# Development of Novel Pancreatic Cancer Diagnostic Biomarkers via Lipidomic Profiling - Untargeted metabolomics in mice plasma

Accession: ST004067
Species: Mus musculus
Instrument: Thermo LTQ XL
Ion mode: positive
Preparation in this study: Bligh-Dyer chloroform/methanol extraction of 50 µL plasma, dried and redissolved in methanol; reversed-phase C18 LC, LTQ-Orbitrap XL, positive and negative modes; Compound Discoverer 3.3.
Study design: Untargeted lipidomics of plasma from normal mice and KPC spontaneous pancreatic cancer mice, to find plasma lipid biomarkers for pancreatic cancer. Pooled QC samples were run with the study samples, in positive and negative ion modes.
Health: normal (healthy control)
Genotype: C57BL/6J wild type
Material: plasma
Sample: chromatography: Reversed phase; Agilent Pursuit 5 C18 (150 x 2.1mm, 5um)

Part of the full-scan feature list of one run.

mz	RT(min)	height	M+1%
115.337	0.15	3.3e5	-
280.160	0.20	2.8e5	-
152.946	0.48	3.5e5	-
280.161	0.52	3.2e5	-
205.085	0.66	4.5e5	-
205.085	0.92	3.8e5	-
195.035	1.00	5.5e5	-
216.922	1.13	1.2e6	-
203.052	1.14	2.7e7	6
83.046	1.14	2.5e6	-
158.963	1.16	2.3e6	-
226.950	1.16	2.1e6	-
219.025	1.17	3.6e6	-
225.034	1.17	1.5e6	-
90.976	1.17	1.4e6	-
140.067	1.19	3.5e6	-
217.103	1.20	9.2e6	-
261.129	1.20	4.6e6	-
281.171	1.20	1.9e6	-
104.106	1.20	1.7e6	-
301.140	1.22	3.6e6	-
115.036	1.22	2.1e6	-
118.086	1.23	2.5e6	-
135.002	1.25	4.6e6	-
270.976	1.25	1.6e6	-
157.083	1.27	1.5e6	-
275.145	1.27	8.4e5	-
132.101	1.28	6.7e6	-
289.161	1.31	1.1e6	-
245.135	1.31	9.6e5	-
333.187	1.31	9.3e5	-
166.085	1.32	1.8e6	-
347.202	1.34	9.4e5	-
303.176	1.34	8.1e5	-
273.065	1.35	8.5e5	-
414.213	1.35	7.5e5	-
135.101	1.41	5.9e5	-
455.299	1.42	1.3e6	-
275.081	1.43	1.7e6	-
253.099	1.46	3.4e6	-
